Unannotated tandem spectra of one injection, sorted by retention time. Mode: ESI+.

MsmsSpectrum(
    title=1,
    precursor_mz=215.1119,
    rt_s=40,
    mz=[83.944, 84.928, 114.893, 131.905, 134.864, 152.999, 157.061, 158.060, 163.991, 173.990, 178.958, 179.121, 180.978, 183.895, 184.945, 196.901, 198.130, 198.891, 200.042, 200.953, 215.114],
    intensity=[6, 6, 6, 7, 5, 6, 6, 5, 5, 6, 5, 5, 5, 12, 7, 18, 6, 8, 5, 8, 100]
)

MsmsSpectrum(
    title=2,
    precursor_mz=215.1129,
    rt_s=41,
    mz=[84.930, 98.949, 133.901, 136.897, 152.929, 173.089, 183.056, 198.083, 204.952, 215.114],
    intensity=[4, 5, 4, 3, 7, 9, 5, 5, 5, 100]
)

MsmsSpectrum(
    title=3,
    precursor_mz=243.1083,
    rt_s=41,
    mz=[107.031, 141.934, 149.942, 154.066, 154.980, 155.034, 156.058, 156.922, 158.979, 162.899, 169.065, 185.976, 192.096, 196.898, 198.971, 214.100, 215.117, 216.092, 220.958, 228.915, 239.115, 243.109],
    intensity=[13, 7, 11, 6, 9, 8, 7, 9, 12, 10, 7, 9, 5, 9, 9, 8, 10, 5, 8, 9, 8, 100]
)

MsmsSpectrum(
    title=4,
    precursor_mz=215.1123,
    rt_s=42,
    mz=[80.916, 84.930, 89.912, 117.935, 125.962, 128.925, 132.875, 133.047, 142.941, 154.915, 168.908, 176.921, 176.962, 186.899, 187.947, 197.078, 212.900, 215.113],
    intensity=[2, 6, 2, 4, 2, 2, 2, 3, 3, 4, 3, 3, 2, 2, 2, 3, 3, 100]
)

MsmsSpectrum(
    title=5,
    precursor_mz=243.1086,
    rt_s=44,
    mz=[138.988, 141.933, 143.927, 149.935, 150.911, 153.082, 174.080, 176.986, 177.037, 178.903, 182.060, 185.890, 189.071, 198.121, 200.951, 201.084, 202.939, 210.839, 215.113, 216.094, 226.965, 234.915, 236.884, 236.932, 243.110],
    intensity=[3, 2, 4, 3, 3, 4, 2, 2, 4, 3, 3, 3, 3, 4, 4, 3, 3, 2, 16, 4, 4, 3, 3, 3, 100]
)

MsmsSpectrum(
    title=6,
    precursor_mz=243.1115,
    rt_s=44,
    mz=[98.951, 114.943, 141.933, 146.074, 148.990, 152.906, 156.996, 157.949, 158.949, 172.068, 173.087, 186.910, 199.979, 201.091, 202.076, 202.963, 203.893, 205.172, 206.943, 214.911, 215.112, 216.093, 216.863, 226.213, 236.943, 243.111],
    intensity=[2, 2, 3, 3, 3, 4, 2, 2, 4, 3, 2, 3, 5, 3, 2, 2, 4, 3, 3, 2, 16, 7, 3, 3, 3, 100]
)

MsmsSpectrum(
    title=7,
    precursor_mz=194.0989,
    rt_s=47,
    mz=[107.933, 109.934, 119.057, 120.972, 134.917, 135.019, 136.908, 138.973, 152.932, 154.945, 164.945, 164.965, 166.983, 176.907, 176.987, 181.952, 194.100],
    intensity=[6, 6, 8, 8, 18, 22, 5, 7, 7, 6, 6, 6, 6, 12, 10, 8, 100]
)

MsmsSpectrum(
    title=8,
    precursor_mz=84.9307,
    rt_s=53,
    mz=[76.980, 84.930],
    intensity=[12, 100]
)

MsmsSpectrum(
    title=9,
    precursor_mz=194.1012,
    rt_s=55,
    mz=[82.917, 84.932, 89.033, 97.036, 109.073, 123.945, 128.940, 135.021, 135.917, 164.962, 169.971, 176.988, 177.973, 194.098],
    intensity=[7, 11, 13, 11, 10, 8, 14, 87, 15, 18, 10, 19, 14, 100]
)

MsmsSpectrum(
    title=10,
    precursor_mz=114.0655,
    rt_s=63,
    mz=[88.924, 90.917, 114.065],
    intensity=[8, 21, 100]
)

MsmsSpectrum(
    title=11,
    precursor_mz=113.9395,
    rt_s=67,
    mz=[83.028, 90.917, 100.916, 113.938],
    intensity=[5, 12, 13, 100]
)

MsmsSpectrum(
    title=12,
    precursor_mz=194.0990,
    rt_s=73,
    mz=[84.927, 112.966, 131.903, 135.019, 135.066, 135.090, 136.024, 141.951, 146.966, 148.966, 150.944, 150.992, 175.056, 176.958, 176.993, 194.099],
    intensity=[13, 7, 6, 28, 9, 10, 20, 10, 6, 13, 10, 9, 7, 8, 12, 100]
)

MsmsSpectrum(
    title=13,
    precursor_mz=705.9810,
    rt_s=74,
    mz=[115.011, 643.955, 644.011, 645.015, 646.011, 705.975],
    intensity=[5, 6, 100, 30, 8, 13]
)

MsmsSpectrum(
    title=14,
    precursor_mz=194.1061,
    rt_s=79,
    mz=[84.928, 107.023, 128.941, 135.022, 152.910, 156.951, 170.950],
    intensity=[48, 29, 29, 100, 33, 30, 38]
)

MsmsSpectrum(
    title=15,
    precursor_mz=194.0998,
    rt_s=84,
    mz=[112.965, 116.934, 130.940, 135.023, 149.998, 150.990, 152.927, 152.944, 162.994, 166.855, 168.892, 170.951, 172.917, 174.963, 176.014, 194.101],
    intensity=[12, 7, 7, 17, 9, 12, 7, 15, 10, 9, 10, 15, 10, 12, 5, 100]
)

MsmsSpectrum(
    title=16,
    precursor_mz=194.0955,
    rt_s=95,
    mz=[84.932, 99.961, 107.020, 125.963, 130.978, 135.020, 144.154, 153.927, 156.941, 165.136, 165.966, 172.918, 186.905, 194.097],
    intensity=[9, 7, 6, 5, 15, 38, 5, 8, 7, 8, 8, 10, 7, 100]
)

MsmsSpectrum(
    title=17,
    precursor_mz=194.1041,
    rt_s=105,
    mz=[126.941, 130.979, 134.919, 135.018, 136.022, 140.886, 141.002, 141.949, 147.043, 148.012, 152.911, 152.962, 167.960, 170.896, 170.912, 170.938, 194.102],
    intensity=[2, 11, 4, 14, 4, 8, 3, 4, 6, 6, 5, 7, 4, 4, 4, 7, 100]
)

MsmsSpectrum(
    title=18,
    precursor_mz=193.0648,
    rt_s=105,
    mz=[86.947, 105.018, 108.962, 126.973, 128.961, 130.972, 132.865, 134.917, 144.989, 147.092, 149.992, 151.922, 152.932, 156.950, 160.934, 164.990, 169.956, 170.945, 173.921, 177.927, 178.983, 188.954, 193.065],
    intensity=[50, 50, 46, 44, 32, 43, 37, 63, 74, 56, 100, 35, 54, 66, 72, 51, 54, 49, 35, 44, 35, 41, 82]
)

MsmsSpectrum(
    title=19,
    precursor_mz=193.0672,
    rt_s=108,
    mz=[85.933, 113.068, 116.904, 128.911, 134.918, 135.019, 145.957, 146.958, 168.908, 179.939, 193.066],
    intensity=[30, 50, 36, 43, 30, 100, 67, 60, 30, 29, 24]
)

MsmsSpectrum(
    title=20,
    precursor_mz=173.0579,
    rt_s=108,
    mz=[84.929, 87.983, 88.986, 103.980, 119.936, 125.960, 130.942, 131.905, 131.980, 132.982, 143.897, 143.975, 149.991, 151.982, 155.951, 173.054],
    intensity=[21, 15, 8, 13, 9, 21, 12, 10, 100, 10, 11, 11, 39, 9, 5, 32]
)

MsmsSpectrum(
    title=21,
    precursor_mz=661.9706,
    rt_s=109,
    mz=[115.011, 167.028, 195.087, 259.876, 346.760, 356.836, 372.089, 380.786, 392.835, 408.815, 432.377, 457.829, 458.901, 465.765, 505.133, 506.838, 518.000, 552.263, 564.729, 575.874, 582.330, 582.672, 592.759, 622.027, 641.998, 659.761, 659.901, 659.986],
    intensity=[16, 9, 13, 9, 11, 8, 9, 8, 10, 8, 10, 7, 7, 6, 6, 5, 9, 11, 12, 6, 12, 5, 7, 29, 5, 6, 8, 100]
)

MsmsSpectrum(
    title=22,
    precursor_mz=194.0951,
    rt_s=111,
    mz=[112.965, 124.966, 130.978, 135.021, 149.964, 152.944, 153.925, 167.993, 170.942, 176.992],
    intensity=[19, 13, 30, 100, 11, 18, 19, 19, 15, 24]
)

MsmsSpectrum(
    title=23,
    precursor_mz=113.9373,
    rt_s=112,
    mz=[86.964, 90.919, 113.938],
    intensity=[4, 15, 100]
)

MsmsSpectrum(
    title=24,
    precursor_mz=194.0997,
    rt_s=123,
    mz=[99.958, 109.039, 114.945, 118.917, 127.944, 128.935, 130.980, 131.927, 135.020, 136.906, 146.914, 146.979, 148.964, 152.929, 153.002, 154.959, 156.990, 158.083, 176.989, 177.090, 179.977, 181.009, 187.964, 194.100],
    intensity=[6, 5, 5, 7, 7, 6, 4, 4, 44, 4, 3, 4, 8, 9, 5, 4, 7, 4, 6, 6, 4, 5, 6, 100]
)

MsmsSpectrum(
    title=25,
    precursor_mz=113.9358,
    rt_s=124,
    mz=[90.918, 100.918, 113.937],
    intensity=[20, 9, 100]
)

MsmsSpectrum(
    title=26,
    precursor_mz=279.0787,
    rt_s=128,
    mz=[82.915, 94.038, 108.020, 122.046, 124.065, 136.993, 137.996, 155.991, 160.099, 170.067, 186.012, 187.017, 192.868, 201.011, 204.029, 212.909, 213.096, 214.891, 219.160, 231.920, 242.896, 245.914, 247.950, 262.943, 271.945, 274.927, 277.097, 279.079],
    intensity=[6, 6, 8, 10, 23, 9, 7, 23, 5, 6, 17, 5, 6, 6, 7, 10, 6, 8, 6, 7, 5, 6, 5, 6, 7, 6, 6, 100]
)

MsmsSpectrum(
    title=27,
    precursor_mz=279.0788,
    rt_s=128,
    mz=[81.017, 84.929, 92.020, 108.019, 124.062, 125.064, 155.990, 156.993, 157.985, 159.100, 174.004, 180.980, 186.014, 187.012, 187.033, 188.009, 193.858, 204.026, 205.027, 213.094, 214.099, 214.927, 227.976, 230.912, 233.217, 250.887, 279.079],
    intensity=[1, 1, 4, 4, 18, 5, 15, 3, 1, 1, 1, 1, 18, 2, 1, 1, 1, 14, 2, 6, 1, 1, 2, 1, 1, 1, 100]
)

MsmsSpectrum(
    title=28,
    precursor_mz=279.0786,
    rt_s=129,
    mz=[92.020, 108.018, 109.020, 122.047, 124.062, 125.065, 155.990, 156.993, 186.015, 187.021, 204.027, 205.032, 213.096, 279.079],
    intensity=[6, 8, 1, 1, 22, 2, 19, 2, 18, 1, 17, 1, 4, 100]
)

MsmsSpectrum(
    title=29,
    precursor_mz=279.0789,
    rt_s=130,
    mz=[92.021, 108.018, 122.047, 124.062, 125.066, 155.990, 156.991, 186.015, 187.016, 204.027, 205.030, 213.097, 279.079],
    intensity=[5, 7, 1, 19, 2, 17, 2, 19, 1, 16, 1, 4, 100]
)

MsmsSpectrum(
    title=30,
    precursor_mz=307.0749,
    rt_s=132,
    mz=[95.032, 120.018, 122.037, 123.054, 124.061, 138.983, 159.043, 185.022, 186.012, 186.902, 204.027, 206.903, 213.068, 222.898, 226.891, 233.042, 236.074, 236.897, 241.094, 248.934, 263.852, 269.015, 288.015, 294.833, 296.866, 307.076],
    intensity=[8, 9, 7, 10, 26, 6, 8, 8, 6, 8, 14, 9, 8, 12, 10, 4, 8, 10, 22, 7, 11, 7, 9, 5, 7, 100]
)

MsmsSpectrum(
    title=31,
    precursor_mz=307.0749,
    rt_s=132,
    mz=[80.917, 98.958, 119.935, 137.070, 147.048, 148.029, 164.857, 176.984, 183.987, 186.016, 204.019, 213.094, 219.876, 240.887, 241.095, 247.072, 248.887, 253.955, 257.068, 272.870, 283.896, 305.146, 305.232, 307.075],
    intensity=[4, 4, 4, 3, 3, 13, 5, 5, 17, 8, 5, 5, 5, 3, 23, 5, 4, 4, 5, 4, 4, 9, 5, 100]
)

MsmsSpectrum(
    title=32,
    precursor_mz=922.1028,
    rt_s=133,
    mz=[228.851, 252.980, 254.796, 301.024, 301.060, 302.055, 319.024, 367.166, 411.000, 425.809, 500.721, 516.929, 526.388, 536.735, 570.950, 578.814, 594.453, 605.935, 630.662, 630.860, 644.021, 656.461, 658.364, 698.612, 712.828, 753.779, 767.770, 845.440],
    intensity=[9, 11, 12, 9, 100, 7, 9, 11, 8, 13, 8, 10, 8, 9, 10, 9, 8, 9, 10, 14, 12, 8, 11, 9, 8, 15, 8, 14]
)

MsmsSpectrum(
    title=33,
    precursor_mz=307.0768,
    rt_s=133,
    mz=[82.951, 90.949, 120.989, 140.893, 148.024, 176.978, 183.988, 184.985, 196.927, 206.865, 226.976, 242.033, 245.048, 249.104, 256.948, 267.056, 271.127, 272.235, 273.049, 280.957, 282.898, 283.896, 285.028, 289.181, 305.086, 305.120, 305.148, 307.076],
    intensity=[9, 8, 7, 8, 7, 7, 13, 6, 7, 7, 8, 7, 9, 6, 7, 7, 8, 6, 7, 10, 7, 7, 13, 9, 8, 12, 17, 100]
)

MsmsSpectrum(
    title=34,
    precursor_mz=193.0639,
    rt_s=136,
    mz=[82.951, 109.932, 113.939, 120.055, 123.950, 130.978, 131.989, 134.921, 135.020, 136.908, 159.001, 163.057, 164.933, 169.062, 174.962, 176.912, 193.064],
    intensity=[30, 26, 32, 18, 25, 42, 44, 23, 93, 25, 25, 39, 51, 38, 25, 36, 100]
)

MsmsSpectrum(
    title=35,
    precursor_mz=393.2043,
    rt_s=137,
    mz=[140.047, 145.040, 150.004, 154.930, 174.999, 181.860, 194.891, 206.863, 206.958, 228.889, 229.902, 234.854, 242.902, 254.928, 274.899, 282.893, 294.774, 294.939, 303.170, 316.840, 332.837, 336.884, 348.994, 354.425, 354.892, 367.758, 391.194, 393.206],
    intensity=[24, 17, 15, 11, 15, 24, 19, 20, 16, 22, 17, 13, 15, 12, 15, 22, 22, 17, 12, 18, 18, 17, 21, 24, 18, 13, 18, 100]
)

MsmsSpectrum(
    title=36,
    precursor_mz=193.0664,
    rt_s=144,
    mz=[98.975, 106.965, 107.019, 118.978, 120.974, 123.094, 124.016, 126.945, 127.960, 135.021, 136.999, 146.947, 150.000, 151.924, 151.941, 152.929, 153.066, 158.151, 158.873, 159.064, 162.007, 164.965, 170.899, 170.940, 173.062, 174.972, 177.078, 193.065],
    intensity=[36, 32, 25, 20, 37, 24, 24, 28, 28, 49, 31, 34, 56, 26, 25, 22, 24, 32, 34, 28, 38, 29, 39, 27, 39, 33, 30, 100]
)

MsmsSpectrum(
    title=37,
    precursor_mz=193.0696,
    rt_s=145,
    mz=[89.030, 99.966, 128.938, 130.977, 133.077, 133.942, 135.022, 136.020, 139.976, 150.946, 151.942, 152.917, 153.925, 162.933, 164.964, 172.937, 176.063],
    intensity=[27, 29, 16, 23, 18, 23, 100, 27, 27, 14, 23, 11, 20, 32, 52, 27, 24]
)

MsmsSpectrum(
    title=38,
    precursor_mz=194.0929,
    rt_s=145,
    mz=[98.961, 107.022, 115.931, 133.902, 135.018, 136.024, 148.873, 151.926, 160.885, 165.964, 173.969, 177.992],
    intensity=[55, 53, 96, 47, 100, 73, 80, 71, 67, 67, 78, 71]
)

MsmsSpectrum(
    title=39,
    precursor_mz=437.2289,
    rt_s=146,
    mz=[98.948, 137.004, 153.002, 165.014, 172.963, 202.988, 223.035, 273.984, 276.076, 293.308, 299.981, 314.844, 322.957, 326.938, 332.894, 335.869, 336.878, 338.421, 338.945, 346.920, 347.400, 359.884, 364.346, 384.055, 390.093, 398.979, 406.855, 437.231],
    intensity=[8, 8, 10, 7, 9, 8, 9, 5, 7, 7, 13, 9, 5, 8, 8, 7, 7, 6, 6, 6, 8, 6, 7, 6, 6, 6, 7, 100]
)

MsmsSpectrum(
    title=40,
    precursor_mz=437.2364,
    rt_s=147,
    mz=[123.092, 130.978, 191.942, 236.896, 242.032, 249.040, 251.784, 314.882, 336.903, 339.954, 346.929, 349.978, 367.158, 376.796, 376.900, 378.370, 380.945, 383.959, 385.362, 387.057, 391.693, 396.783, 411.861, 418.181, 421.021, 426.485, 426.841, 435.112],
    intensity=[58, 60, 60, 58, 71, 48, 51, 52, 54, 49, 55, 100, 52, 52, 85, 57, 57, 52, 51, 54, 60, 49, 69, 54, 51, 55, 55, 51]
)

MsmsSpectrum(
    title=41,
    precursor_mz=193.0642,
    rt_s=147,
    mz=[84.929, 107.902, 108.933, 109.937, 125.072, 126.944, 130.979, 133.037, 135.021, 136.018, 148.966, 148.989, 150.940, 170.960, 174.961, 178.947, 187.008, 193.067],
    intensity=[17, 14, 15, 10, 18, 15, 27, 21, 53, 15, 20, 33, 22, 19, 16, 17, 19, 100]
)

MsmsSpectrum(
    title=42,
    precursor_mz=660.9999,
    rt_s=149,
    mz=[82.913, 290.141, 295.981, 310.803, 313.149, 348.776, 356.818, 448.835, 470.812, 474.207, 477.917, 481.329, 540.022, 548.815, 563.189, 571.226, 582.015, 583.705, 584.772, 590.834, 603.040, 606.802, 611.777, 623.033, 628.241, 640.993, 641.501, 660.995],
    intensity=[45, 36, 59, 47, 45, 45, 32, 26, 47, 29, 49, 27, 55, 31, 36, 32, 45, 56, 33, 29, 31, 37, 36, 32, 33, 58, 47, 100]
)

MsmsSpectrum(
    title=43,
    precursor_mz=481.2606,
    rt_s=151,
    mz=[123.015, 129.078, 145.009, 158.908, 196.900, 228.893, 229.911, 245.870, 264.877, 282.980, 284.910, 310.876, 322.873, 348.873, 352.983, 357.359, 382.346, 382.827, 383.181, 415.914, 421.289, 424.383, 437.475, 447.015, 457.262, 478.989, 479.283, 481.258],
    intensity=[14, 8, 13, 10, 9, 9, 10, 9, 11, 9, 13, 12, 9, 10, 10, 11, 8, 10, 8, 11, 11, 9, 15, 11, 11, 10, 9, 100]
)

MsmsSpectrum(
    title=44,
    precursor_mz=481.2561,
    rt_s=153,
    mz=[140.894, 156.997, 176.908, 183.045, 201.036, 227.914, 232.955, 234.881, 266.916, 287.962, 296.934, 303.872, 337.907, 345.086, 356.051, 368.833, 378.895, 379.023, 388.956, 392.789, 392.854, 394.877, 405.053, 413.879, 419.902, 434.383, 451.103, 481.260],
    intensity=[6, 7, 7, 6, 11, 6, 7, 7, 7, 7, 6, 7, 6, 6, 6, 9, 6, 8, 6, 7, 7, 6, 8, 9, 9, 6, 8, 100]
)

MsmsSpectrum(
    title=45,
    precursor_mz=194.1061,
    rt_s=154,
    mz=[100.963, 109.930, 112.960, 120.053, 130.975, 134.919, 135.020, 136.021, 138.983, 148.989, 152.876, 152.936, 154.978, 158.972, 164.961, 167.885, 170.928, 176.016],
    intensity=[15, 9, 11, 10, 12, 9, 100, 10, 15, 12, 11, 14, 11, 10, 10, 8, 12, 10]
)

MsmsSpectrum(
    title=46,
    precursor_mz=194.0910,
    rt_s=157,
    mz=[84.929, 89.030, 99.962, 100.966, 107.019, 118.918, 130.946, 130.976, 135.021, 136.019, 151.088, 152.933, 158.973, 166.949, 172.911, 177.031],
    intensity=[13, 23, 17, 21, 15, 12, 17, 10, 100, 18, 16, 12, 17, 26, 10, 18]
)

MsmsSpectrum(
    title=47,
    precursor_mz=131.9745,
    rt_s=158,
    mz=[80.961, 81.966, 86.068, 87.982, 88.985, 97.962, 103.983, 105.998, 108.994, 116.040, 118.956, 119.024, 121.994, 131.978],
    intensity=[15, 16, 29, 9, 9, 19, 27, 12, 9, 10, 13, 16, 25, 100]
)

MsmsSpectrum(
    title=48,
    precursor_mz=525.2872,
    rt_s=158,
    mz=[86.067, 136.926, 140.045, 140.866, 149.039, 240.869, 280.117, 293.176, 343.899, 344.820, 350.885, 351.165, 366.117, 366.938, 415.889, 424.852, 429.824, 430.843, 443.837, 445.977, 460.924, 462.381, 469.958, 470.336, 472.787, 474.539, 491.496, 525.285],
    intensity=[10, 8, 7, 8, 8, 8, 8, 10, 7, 7, 8, 9, 8, 8, 9, 8, 7, 8, 7, 7, 7, 7, 7, 7, 9, 12, 9, 100]
)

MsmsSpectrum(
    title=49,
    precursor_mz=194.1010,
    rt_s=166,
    mz=[81.985, 84.929, 87.015, 89.027, 107.044, 114.982, 135.021, 135.909, 144.988, 151.947, 152.866, 162.911, 165.089, 167.009, 194.097],
    intensity=[10, 7, 8, 9, 15, 9, 45, 6, 15, 9, 5, 7, 7, 12, 100]
)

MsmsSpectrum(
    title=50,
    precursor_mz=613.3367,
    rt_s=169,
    mz=[179.888, 184.888, 187.883, 247.095, 252.169, 288.832, 313.855, 343.126, 372.793, 378.815, 397.274, 434.484, 436.852, 438.774, 454.961, 477.997, 490.411, 498.807, 501.568, 525.223, 527.908, 528.872, 536.499, 571.365, 579.157, 593.369, 604.038, 613.339],
    intensity=[5, 5, 6, 6, 5, 5, 7, 5, 5, 5, 6, 6, 5, 5, 6, 5, 6, 8, 8, 6, 6, 5, 7, 9, 5, 9, 6, 100]
)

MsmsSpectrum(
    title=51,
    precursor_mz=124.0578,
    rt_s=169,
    mz=[84.930, 95.021, 97.966, 105.978],
    intensity=[38, 62, 100, 52]
)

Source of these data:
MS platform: maXis
Run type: blank
Title: 20200205 FecalKit LCMS Evaluation
Tags: fecal, swabs
MassIVE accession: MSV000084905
